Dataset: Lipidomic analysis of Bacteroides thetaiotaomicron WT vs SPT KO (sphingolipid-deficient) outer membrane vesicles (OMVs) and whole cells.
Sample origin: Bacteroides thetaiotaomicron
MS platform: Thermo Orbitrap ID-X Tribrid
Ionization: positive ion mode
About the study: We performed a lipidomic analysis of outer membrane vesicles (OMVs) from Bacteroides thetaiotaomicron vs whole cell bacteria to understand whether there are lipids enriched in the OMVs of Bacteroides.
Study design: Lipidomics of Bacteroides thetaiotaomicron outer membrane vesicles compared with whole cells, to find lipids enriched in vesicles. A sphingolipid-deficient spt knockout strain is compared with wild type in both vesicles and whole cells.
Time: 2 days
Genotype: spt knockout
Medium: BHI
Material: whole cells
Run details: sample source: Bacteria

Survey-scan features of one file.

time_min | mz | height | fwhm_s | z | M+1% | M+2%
12.07 | 638.811 | 5.3e4 | 5 | - | - | -
12.07 | 708.802 | 5.3e4 | 14 | - | - | -
12.08 | 471.841 | 8.4e4 | 209 | - | - | -
12.08 | 485.857 | 5.5e4 | 124 | - | - | -
12.08 | 563.816 | 4.9e4 | 10 | - | - | -
12.08 | 631.803 | 6.2e4 | 31 | - | - | -
12.08 | 1290.978 | 4.8e4 | 10 | - | - | -
12.09 | 1274.955 | 1.0e5 | 12 | - | - | -
12.09 | 918.730 | 5.1e4 | 6 | - | - | -
12.09 | 553.824 | 4.9e4 | 7 | - | - | -
12.09 | 902.817 | 2.9e5 | 3 | 1 | 66 | 24
12.09 | 907.773 | 2.4e5 | 3 | 1 | 55 | 22
12.09 | 824.743 | 6.8e4 | 38 | 1 | 53 | -
12.09 | 832.742 | 5.7e4 | 26 | - | - | -
12.10 | 1293.976 | 2.5e5 | 4 | 1 | 85 | 48
12.10 | 232.928 | 9.8e4 | 4 | - | - | -
12.10 | 937.638 | 8.7e4 | 2 | - | - | -
12.10 | 912.738 | 6.3e4 | 2 | - | - | -
12.10 | 699.791 | 5.1e4 | 16 | - | - | -
12.11 | 1273.952 | 1.2e5 | 16 | - | - | -
12.11 | 876.621 | 6.2e4 | 3 | - | - | -
12.11 | 886.712 | 5.5e4 | 3 | - | - | -
12.11 | 703.787 | 6.2e4 | 15 | - | - | -
12.11 | 876.738 | 5.5e4 | 8 | - | - | -
12.15 | 852.802 | 2.9e5 | 3 | 1 | 58 | 22
12.16 | 857.757 | 2.9e5 | 3 | 1 | 55 | 16
12.17 | 613.817 | 5.1e4 | 4 | - | - | -
12.17 | 566.823 | 6.0e4 | 12 | - | - | -
12.18 | 684.813 | 5.5e4 | 5 | - | - | -
12.19 | 232.928 | 1.1e5 | 5 | - | - | -
12.19 | 717.776 | 5.4e4 | 7 | - | - | -
12.20 | 547.828 | 4.9e4 | 16 | - | - | -
12.20 | 653.413 | 8.9e4 | 13 | - | - | -
12.21 | 422.835 | 7.0e4 | 37 | - | - | -
12.21 | 695.787 | 4.8e4 | 5 | - | - | -
12.22 | 878.817 | 5.2e4 | 3 | - | - | -
12.23 | 1268.876 | 1.4e5 | 14 | 1 | 46 | -
12.23 | 634.942 | 9.6e4 | 9 | - | - | -
12.23 | 676.416 | 6.2e4 | 7 | - | - | -
12.24 | 1253.914 | 5.9e4 | 10 | - | - | -
12.24 | 232.928 | 1.1e5 | 6 | - | - | -
12.24 | 883.773 | 7.2e4 | 3 | 1 | 69 | -
12.24 | 1290.858 | 5.0e4 | 14 | - | - | -
12.25 | 1246.952 | 3.2e5 | 14 | 1 | 75 | -
12.25 | 634.440 | 1.2e5 | 9 | - | - | -
12.25 | 634.796 | 5.9e4 | 67 | - | - | -
12.25 | 644.803 | 5.6e4 | 18 | - | - | -
12.26 | 653.915 | 6.2e4 | 11 | - | - | -
12.26 | 1251.907 | 1.5e5 | 16 | 1 | 68 | -
12.26 | 1289.854 | 5.5e4 | 14 | - | - | -
12.26 | 838.759 | 5.4e4 | 27 | - | - | -
12.26 | 344.912 | 5.1e4 | 32 | - | - | -
12.26 | 625.812 | 4.9e4 | 3 | - | - | -
12.28 | 617.816 | 6.0e4 | 8 | - | - | -
12.28 | 1267.873 | 1.7e5 | 16 | - | - | -
12.29 | 641.816 | 5.7e4 | 49 | - | - | -
12.30 | 918.729 | 6.1e4 | 11 | - | - | -
12.30 | 1248.959 | 1.2e5 | 15 | - | - | -
12.31 | 669.787 | 6.1e4 | 31 | - | - | -
12.31 | 1287.968 | 5.9e4 | 9 | - | - | -
12.31 | 545.830 | 5.3e4 | 8 | - | - | -
12.31 | 284.937 | 1.0e5 | 150 | - | - | -
12.31 | 662.788 | 5.6e4 | 8 | - | - | -
12.31 | 940.791 | 5.1e4 | 4 | - | - | -
12.32 | 871.773 | 5.2e4 | 3 | - | - | -
12.33 | 945.746 | 8.1e4 | 4 | 1 | 49 | -
12.33 | 1288.970 | 5.7e4 | 12 | - | - | -
12.33 | 232.928 | 1.1e5 | 3 | - | - | -
12.33 | 909.788 | 6.0e4 | 4 | 1 | 92 | -
12.33 | 904.833 | 4.9e4 | 5 | 1 | 72 | -
12.35 | 628.795 | 5.3e4 | 7 | - | - | -
12.36 | 560.830 | 5.4e4 | 61 | - | - | -
12.36 | 613.817 | 5.0e4 | 3 | - | - | -
12.37 | 830.767 | 5.0e4 | 14 | - | - | -
12.38 | 718.392 | 5.2e4 | 3 | - | - | -
12.39 | 730.775 | 6.3e4 | 7 | - | - | -
12.41 | 703.787 | 5.3e4 | 21 | - | - | -
12.41 | 232.928 | 9.9e4 | 4 | - | - | -
12.42 | 761.761 | 5.2e4 | 7 | - | - | -
12.43 | 232.928 | 8.7e4 | 2 | - | - | -
12.44 | 428.911 | 5.1e4 | 46 | - | - | -
12.44 | 708.802 | 5.2e4 | 22 | - | - | -
12.45 | 426.856 | 4.8e4 | 23 | - | - | -
12.46 | 680.828 | 5.1e4 | 29 | - | - | -
12.46 | 587.818 | 4.9e4 | 8 | - | - | -
12.47 | 564.827 | 5.7e4 | 22 | - | - | -
12.48 | 615.815 | 5.3e4 | 16 | - | - | -
12.48 | 625.812 | 5.2e4 | 3 | - | - | -
12.48 | 757.757 | 5.3e4 | 15 | - | - | -
12.48 | 216.950 | 5.0e4 | 81 | - | - | -
12.49 | 558.868 | 5.9e4 | 11 | - | - | -
12.49 | 926.728 | 5.5e4 | 5 | - | - | -
12.50 | 880.833 | 3.3e5 | 3 | 1 | 60 | 19
12.50 | 232.928 | 1.1e5 | 4 | - | - | -
12.52 | 762.777 | 4.9e4 | 4 | - | - | -
12.53 | 641.448 | 1.2e5 | 18 | 2 | 78 | -
12.55 | 1281.888 | 1.8e5 | 17 | 1 | 86 | 39
12.55 | 1266.927 | 1.3e5 | 13 | - | - | -
12.55 | 1262.974 | 1.2e5 | 12 | - | - | -
12.55 | 1303.870 | 5.4e4 | 16 | - | - | -
12.55 | 932.725 | 6.5e4 | 5 | - | - | -
12.57 | 665.796 | 5.3e4 | 21 | - | - | -
12.58 | 793.388 | 7.1e4 | 7 | - | - | -
12.59 | 1265.923 | 1.6e5 | 15 | - | - | -
12.59 | 232.928 | 1.1e5 | 7 | - | - | -
12.59 | 860.610 | 9.0e4 | 33 | - | - | -
12.59 | 579.823 | 6.0e4 | 3 | - | - | -
12.59 | 644.802 | 5.9e4 | 9 | - | - | -
12.59 | 1057.916 | 5.4e4 | 4 | - | - | -
12.59 | 529.462 | 5.3e4 | 5 | - | - | -
12.60 | 1260.968 | 3.0e5 | 16 | - | - | -
12.60 | 1111.924 | 5.7e4 | 3 | 1 | 86 | -
12.61 | 1128.316 | 2.6e5 | 4 | 1 | 109 | -
12.62 | 1245.948 | 1.4e5 | 15 | - | - | -
12.62 | 660.422 | 9.0e4 | 15 | - | - | -
12.63 | 1261.971 | 2.3e5 | 17 | - | - | -
12.63 | 1267.930 | 5.4e4 | 14 | - | - | -
12.63 | 604.817 | 5.2e4 | 20 | - | - | -
12.64 | 795.756 | 6.2e4 | 3 | - | - | -
12.64 | 642.451 | 5.4e4 | 14 | - | - | -
12.64 | 263.934 | 5.2e4 | 15 | - | - | -
12.65 | 694.785 | 6.6e4 | 8 | 1 | 66 | -
12.66 | 660.923 | 6.9e4 | 12 | - | - | -
12.66 | 974.683 | 5.0e4 | 3 | - | - | -
12.67 | 641.793 | 6.1e4 | 2 | - | - | -
12.68 | 725.401 | 5.4e4 | 11 | - | - | -
12.69 | 536.854 | 1.6e5 | 172 | - | - | -
12.69 | 232.928 | 1.0e5 | 4 | - | - | -
12.70 | 381.298 | 5.5e4 | 40 | - | - | -
12.70 | 622.801 | 5.1e4 | 6 | - | - | -
12.70 | 560.830 | 5.0e4 | 6 | - | - | -
12.70 | 539.829 | 4.9e4 | 4 | - | - | -
12.70 | 838.759 | 4.8e4 | 3 | - | - | -
12.70 | 615.815 | 6.1e4 | 10 | - | - | -
12.70 | 696.782 | 6.0e4 | 20 | - | - | -
12.70 | 245.924 | 5.0e4 | 10 | - | - | -
12.71 | 660.924 | 5.4e4 | 2 | - | - | -
12.71 | 886.713 | 4.9e4 | 6 | - | - | -
12.71 | 717.776 | 4.8e4 | 4 | - | - | -
12.71 | 709.781 | 6.6e4 | 5 | - | - | -
12.72 | 634.797 | 7.1e4 | 4 | - | - | -
12.72 | 795.754 | 5.6e4 | 2 | - | - | -
12.72 | 336.886 | 5.2e4 | 5 | - | - | -
12.73 | 750.739 | 4.8e4 | 12 | - | - | -
12.74 | 232.928 | 1.1e5 | 3 | - | - | -
12.75 | 638.810 | 5.9e4 | 7 | - | - | -
12.75 | 532.830 | 5.8e4 | 14 | - | - | -
12.75 | 1000.683 | 5.4e4 | 9 | - | - | -
12.75 | 490.881 | 5.2e4 | 13 | - | - | -
12.75 | 675.788 | 5.1e4 | 21 | - | - | -
12.76 | 611.811 | 5.6e4 | 5 | - | - | -
12.77 | 1362.039 | 2.0e5 | 4 | 1 | 90 | 51
12.77 | 232.928 | 9.4e4 | 2 | - | - | -
12.78 | 921.749 | 2.3e5 | 3 | - | - | -
12.78 | 665.796 | 7.3e4 | 7 | - | - | -
12.79 | 962.711 | 9.2e4 | 7 | - | - | -
12.80 | 522.839 | 2.2e5 | 180 | - | - | -
12.80 | 414.895 | 1.7e5 | 155 | - | - | -
12.80 | 761.761 | 6.1e4 | 16 | - | - | -
12.80 | 1006.702 | 5.3e4 | 6 | - | - | -
12.80 | 771.774 | 5.1e4 | 14 | - | - | -
12.80 | 612.814 | 5.1e4 | 2 | - | - | -
12.80 | 644.857 | 5.0e4 | 27 | - | - | -
12.81 | 232.928 | 1.2e5 | 2 | - | - | -
12.81 | 832.743 | 5.0e4 | 19 | - | - | -
12.81 | 699.790 | 6.0e4 | 5 | - | - | -
12.81 | 604.816 | 5.5e4 | 3 | - | - | -
12.82 | 256.965 | 1.9e5 | 133 | - | - | -
12.82 | 1005.697 | 5.5e4 | 5 | - | - | -
12.82 | 510.855 | 5.1e4 | 16 | - | - | -
12.83 | 512.416 | 6.0e4 | 83 | - | - | -
12.84 | 886.714 | 6.1e4 | 5 | - | - | -
12.84 | 946.710 | 5.4e4 | 11 | - | - | -
12.84 | 232.928 | 1.3e5 | 2 | - | - | -
12.84 | 702.785 | 5.6e4 | 39 | - | - | -
12.85 | 640.814 | 5.6e4 | 13 | - | - | -
12.85 | 426.856 | 5.1e4 | 43 | - | - | -
12.86 | 518.843 | 6.0e4 | 17 | - | - | -
12.86 | 696.782 | 5.0e4 | 10 | - | - | -
12.86 | 677.786 | 4.9e4 | 3 | - | - | -
12.86 | 232.928 | 1.2e5 | 4 | - | - | -
12.86 | 694.785 | 6.7e4 | 9 | - | - | -
12.87 | 550.870 | 6.9e4 | 86 | - | - | -
12.87 | 533.812 | 5.7e4 | 47 | - | - | -
12.87 | 757.757 | 5.5e4 | 20 | - | - | -
12.87 | 1297.911 | 5.3e4 | 14 | - | - | -
12.87 | 566.823 | 5.1e4 | 17 | - | - | -
12.87 | 514.844 | 4.8e4 | 2 | - | - | -
12.88 | 745.775 | 6.1e4 | 5 | - | - | -
12.88 | 709.781 | 5.2e4 | 11 | - | - | -
12.88 | 913.820 | 1.8e5 | 4 | 1 | 51 | 28
12.88 | 586.831 | 6.0e4 | 14 | - | - | -
12.89 | 908.865 | 1.7e5 | 3 | 1 | 61 | -
12.89 | 634.797 | 6.7e4 | 6 | - | - | -
12.89 | 732.409 | 5.2e4 | 3 | - | - | -
12.90 | 795.754 | 5.7e4 | 6 | - | - | -
12.90 | 722.766 | 5.4e4 | 21 | - | - | -
12.92 | 762.779 | 6.7e4 | 24 | - | - | -
12.92 | 625.812 | 5.5e4 | 3 | - | - | -
12.92 | 1275.987 | 1.8e5 | 22 | 1 | 52 | -
12.92 | 667.931 | 7.3e4 | 9 | - | - | -
12.93 | 565.828 | 6.2e4 | 30 | - | - | -
12.93 | 427.282 | 5.4e4 | 55 | - | - | -
12.93 | 558.868 | 5.2e4 | 25 | - | - | -
12.94 | 346.908 | 1.4e5 | 142 | - | - | -
12.94 | 611.811 | 5.0e4 | 5 | - | - | -
12.94 | 1258.961 | 2.3e5 | 19 | - | - | -
12.94 | 732.409 | 4.8e4 | 2 | - | - | -
12.95 | 547.827 | 5.8e4 | 16 | - | - | -
12.95 | 421.233 | 5.4e4 | 79 | - | - | -
12.96 | 680.480 | 5.2e4 | 12 | - | - | -
12.97 | 1274.984 | 2.3e5 | 18 | - | - | -
12.97 | 648.457 | 1.3e5 | 9 | - | - | -
12.97 | 1279.939 | 1.2e5 | 20 | 1 | 76 | -
12.99 | 1295.904 | 1.3e5 | 22 | 1 | 86 | -
12.99 | 717.776 | 5.6e4 | 4 | - | - | -
12.99 | 1257.957 | 2.8e5 | 21 | - | - | -
13.00 | 248.966 | 1.2e5 | 134 | - | - | -
13.00 | 628.794 | 5.1e4 | 12 | - | - | -
13.01 | 504.838 | 5.5e4 | 7 | - | - | -
13.01 | 1259.964 | 1.1e5 | 17 | - | - | -
13.01 | 730.775 | 6.2e4 | 38 | - | - | -
13.01 | 762.780 | 6.2e4 | 3 | - | - | -
13.01 | 490.881 | 4.9e4 | 13 | - | - | -
13.02 | 667.429 | 8.9e4 | 9 | - | - | -
13.02 | 648.958 | 8.0e4 | 17 | - | - | -
13.02 | 876.741 | 6.7e4 | 11 | - | - | -
13.02 | 699.790 | 6.6e4 | 10 | - | - | -
13.02 | 424.363 | 6.3e4 | 138 | - | - | -
13.02 | 638.309 | 6.2e4 | 5 | - | - | -
13.02 | 636.817 | 5.2e4 | 5 | - | - | -
13.02 | 640.815 | 5.0e4 | 5 | - | - | -
13.02 | 761.761 | 4.9e4 | 9 | - | - | -
13.03 | 758.777 | 4.9e4 | 6 | - | - | -
13.03 | 918.729 | 6.1e4 | 36 | - | - | -
13.03 | 457.885 | 5.8e4 | 40 | - | - | -
13.04 | 687.798 | 5.0e4 | 3 | - | - | -
13.05 | 689.769 | 5.2e4 | 11 | - | - | -
13.05 | 668.805 | 5.6e4 | 3 | - | - | -
13.05 | 510.855 | 5.3e4 | 12 | - | - | -
13.06 | 637.306 | 1.0e5 | 225 | - | - | -
13.06 | 521.852 | 5.5e4 | 7 | - | - | -
13.06 | 795.754 | 4.9e4 | 4 | - | - | -
13.07 | 620.825 | 5.4e4 | 5 | - | - | -
13.08 | 829.749 | 5.6e4 | 7 | - | - | -
13.08 | 313.911 | 7.9e4 | 71 | - | - | -
13.08 | 833.745 | 5.0e4 | 12 | - | - | -
13.09 | 528.857 | 5.1e4 | 14 | - | - | -
13.10 | 796.770 | 1.1e5 | 46 | - | - | -
13.10 | 663.770 | 5.8e4 | 3 | - | - | -
13.10 | 242.211 | 5.0e4 | 5 | - | - | -
13.10 | 709.803 | 5.1e4 | 6 | - | - | -
13.10 | 776.794 | 5.0e4 | 24 | - | - | -
13.10 | 698.828 | 4.9e4 | 24 | - | - | -
13.10 | 664.787 | 4.8e4 | 3 | - | - | -
13.11 | 232.928 | 1.5e5 | 10 | - | - | -
13.11 | 802.787 | 5.5e4 | 12 | - | - | -
13.11 | 724.785 | 5.4e4 | 5 | - | - | -
13.11 | 810.785 | 5.0e4 | 18 | - | - | -
13.12 | 641.794 | 5.9e4 | 5 | - | - | -
13.12 | 559.845 | 4.8e4 | 3 | - | - | -
13.12 | 652.855 | 7.0e4 | 16 | - | - | -
13.12 | 310.238 | 6.7e4 | 34 | - | - | -
13.13 | 469.329 | 1.1e5 | 59 | 1 | 33 | -
13.13 | 628.794 | 6.6e4 | 12 | - | - | -
13.13 | 1006.699 | 5.3e4 | 3 | - | - | -
13.13 | 237.164 | 5.2e4 | 37 | - | - | -
13.13 | 621.782 | 5.2e4 | 3 | - | - | -
13.14 | 572.826 | 5.3e4 | 16 | - | - | -
13.14 | 428.911 | 5.0e4 | 26 | - | - | -
13.14 | 666.812 | 1.3e5 | 117 | - | - | -
13.14 | 659.287 | 1.0e5 | 27 | - | - | -
13.14 | 672.829 | 6.7e4 | 36 | - | - | -
13.14 | 838.759 | 4.8e4 | 3 | - | - | -
13.15 | 290.296 | 8.0e4 | 50 | - | - | -
13.15 | 579.844 | 5.8e4 | 47 | - | - | -
13.15 | 649.788 | 5.2e4 | 2 | - | - | -
13.16 | 628.818 | 5.8e4 | 20 | - | - | -
13.16 | 379.927 | 5.1e4 | 22 | - | - | -
13.16 | 220.945 | 5.0e4 | 6 | - | - | -
13.16 | 380.897 | 4.9e4 | 5 | - | - | -
13.17 | 708.803 | 5.3e4 | 12 | - | - | -
13.17 | 685.804 | 6.6e4 | 11 | - | - | -
13.17 | 625.827 | 5.3e4 | 6 | - | - | -
13.18 | 232.928 | 1.6e5 | 3 | - | - | -
13.18 | 673.781 | 6.9e4 | 4 | - | - | -
13.18 | 798.763 | 5.7e4 | 9 | - | - | -
13.18 | 654.819 | 5.1e4 | 3 | - | - | -
13.19 | 850.742 | 1.2e5 | 53 | - | - | -
13.19 | 665.796 | 7.3e4 | 9 | - | - | -
13.20 | 392.940 | 1.4e5 | 103 | - | - | -
13.21 | 622.801 | 6.2e4 | 9 | - | - | -
13.21 | 521.852 | 6.1e4 | 9 | - | - | -
13.21 | 694.784 | 5.4e4 | 9 | - | - | -
13.21 | 687.797 | 5.0e4 | 11 | - | - | -
13.21 | 573.828 | 9.9e4 | 22 | - | - | -
13.22 | 468.867 | 3.1e5 | 222 | - | - | -
13.22 | 774.760 | 7.5e4 | 4 | - | - | -
13.22 | 742.798 | 7.5e4 | 30 | - | - | -
13.22 | 620.825 | 5.9e4 | 7 | - | - | -
13.22 | 422.835 | 5.7e4 | 14 | - | - | -
13.22 | 498.859 | 5.0e4 | 6 | - | - | -
13.23 | 468.926 | 7.7e4 | 68 | - | - | -
13.23 | 693.773 | 5.4e4 | 9 | - | - | -
13.23 | 496.421 | 6.7e4 | 90 | - | - | -
13.23 | 920.710 | 6.7e4 | 3 | - | - | -
13.23 | 547.827 | 5.5e4 | 25 | - | - | -
13.24 | 1202.334 | 1.9e5 | 5 | - | - | -
13.24 | 232.928 | 1.9e5 | 7 | - | - | -
13.24 | 549.829 | 6.0e4 | 19 | - | - | -
13.25 | 1203.335 | 2.6e5 | 4 | 1 | 75 | 57
13.25 | 537.395 | 6.3e4 | 108 | - | - | -
13.25 | 649.788 | 5.4e4 | 5 | - | - | -
13.25 | 750.738 | 5.3e4 | 9 | - | - | -
13.25 | 590.827 | 1.3e5 | 98 | - | - | -
13.25 | 743.775 | 7.0e4 | 15 | - | - | -
13.25 | 892.737 | 5.2e4 | 3 | - | - | -
13.25 | 436.851 | 5.1e4 | 16 | - | - | -
13.26 | 745.774 | 6.7e4 | 4 | - | - | -
13.26 | 699.790 | 6.4e4 | 14 | - | - | -
13.26 | 449.886 | 6.2e4 | 50 | - | - | -
13.26 | 864.707 | 5.8e4 | 26 | - | - | -
13.26 | 724.786 | 5.2e4 | 3 | - | - | -
13.27 | 672.804 | 4.9e4 | 10 | - | - | -
13.27 | 634.797 | 6.2e4 | 31 | - | - | -
13.27 | 804.768 | 6.2e4 | 11 | - | - | -
13.27 | 514.844 | 5.9e4 | 15 | - | - | -
13.27 | 534.859 | 5.0e4 | 3 | - | - | -
13.28 | 606.824 | 8.6e4 | 36 | - | - | -
13.28 | 460.927 | 5.3e4 | 60 | - | - | -
13.29 | 667.430 | 4.8e4 | 2 | - | - | -
13.30 | 482.405 | 1.3e5 | 214 | - | - | -
13.30 | 687.292 | 4.8e4 | 4 | - | - | -
13.30 | 304.285 | 1.0e5 | 148 | - | - | -
13.30 | 712.790 | 9.1e4 | 18 | - | - | -
13.30 | 272.295 | 8.1e4 | 9 | - | - | -
13.30 | 275.164 | 6.0e4 | 67 | - | - | -
13.30 | 1014.697 | 5.9e4 | 11 | - | - | -
13.30 | 702.785 | 5.8e4 | 7 | - | - | -
13.30 | 673.782 | 5.3e4 | 5 | - | - | -
13.30 | 838.760 | 5.3e4 | 3 | - | - | -
13.30 | 400.938 | 5.2e4 | 36 | - | - | -
13.30 | 832.743 | 5.2e4 | 5 | - | - | -
13.30 | 420.912 | 5.2e4 | 9 | - | - | -
13.30 | 854.742 | 4.9e4 | 3 | - | - | -
13.30 | 755.785 | 4.8e4 | 2 | - | - | -
13.32 | 316.953 | 8.3e4 | 94 | - | - | -
13.32 | 458.275 | 7.3e4 | 55 | - | - | -
13.32 | 774.761 | 6.1e4 | 12 | - | - | -
13.32 | 571.856 | 5.1e4 | 7 | - | - | -
13.32 | 959.706 | 4.9e4 | 3 | - | - | -
13.33 | 386.923 | 2.6e5 | 100 | - | - | -
13.33 | 553.824 | 6.0e4 | 6 | - | - | -
13.33 | 686.439 | 5.9e4 | 47 | - | - | -
13.33 | 682.794 | 5.7e4 | 7 | - | - | -
13.33 | 774.815 | 5.5e4 | 4 | - | - | -
13.33 | 361.866 | 4.9e4 | 14 | - | - | -
13.33 | 709.803 | 4.9e4 | 3 | - | - | -
13.34 | 244.264 | 1.3e5 | 178 | - | - | -
13.34 | 760.799 | 1.2e5 | 41 | - | - | -
13.34 | 758.776 | 6.0e4 | 12 | - | - | -
13.34 | 683.782 | 5.1e4 | 2 | - | - | -
13.34 | 543.824 | 8.4e4 | 34 | - | - | -
13.34 | 570.823 | 7.4e4 | 16 | - | - | -
13.34 | 558.868 | 6.1e4 | 27 | - | - | -
13.34 | 757.757 | 5.9e4 | 20 | - | - | -
13.34 | 751.770 | 5.6e4 | 7 | - | - | -
13.34 | 792.746 | 5.4e4 | 5 | - | - | -
13.35 | 584.809 | 2.6e5 | 148 | - | - | -
13.35 | 232.928 | 1.7e5 | 5 | - | - | -
13.35 | 427.882 | 1.2e5 | 50 | - | - | -
13.35 | 511.856 | 1.0e5 | 25 | - | - | -
13.35 | 938.712 | 8.8e4 | 23 | - | - | -
13.35 | 505.840 | 6.8e4 | 33 | - | - | -
13.35 | 593.839 | 6.4e4 | 2 | - | - | -
13.35 | 926.728 | 6.3e4 | 12 | - | - | -
13.36 | 450.873 | 1.7e5 | 112 | - | - | -
13.36 | 720.784 | 1.5e5 | 122 | - | - | -
13.36 | 384.868 | 8.0e4 | 56 | - | - | -
13.36 | 627.799 | 7.2e4 | 65 | - | - | -
13.36 | 620.825 | 6.7e4 | 12 | - | - | -
13.36 | 442.868 | 6.6e4 | 10 | - | - | -
13.36 | 1000.682 | 6.4e4 | 19 | - | - | -
13.36 | 980.700 | 6.2e4 | 14 | - | - | -
13.36 | 375.882 | 5.3e4 | 91 | - | - | -
13.36 | 457.272 | 1.8e5 | 273 | - | - | -
13.36 | 655.464 | 6.4e4 | 10 | - | - | -
13.36 | 621.782 | 5.1e4 | 4 | - | - | -
13.37 | 500.883 | 1.5e5 | 88 | - | - | -
13.37 | 912.712 | 9.8e4 | 37 | - | - | -
13.37 | 734.800 | 8.1e4 | 7 | - | - | -
13.37 | 680.828 | 5.9e4 | 36 | - | - | -
13.37 | 873.732 | 5.8e4 | 5 | - | - | -
13.37 | 498.859 | 5.2e4 | 4 | - | - | -
13.37 | 400.938 | 5.1e4 | 23 | - | - | -
13.37 | 534.858 | 5.0e4 | 11 | - | - | -
13.38 | 728.783 | 1.5e5 | 62 | - | - | -
13.38 | 514.899 | 6.4e4 | 50 | - | - | -
13.38 | 706.773 | 6.4e4 | 22 | - | - | -
13.38 | 530.896 | 6.2e4 | 39 | - | - | -
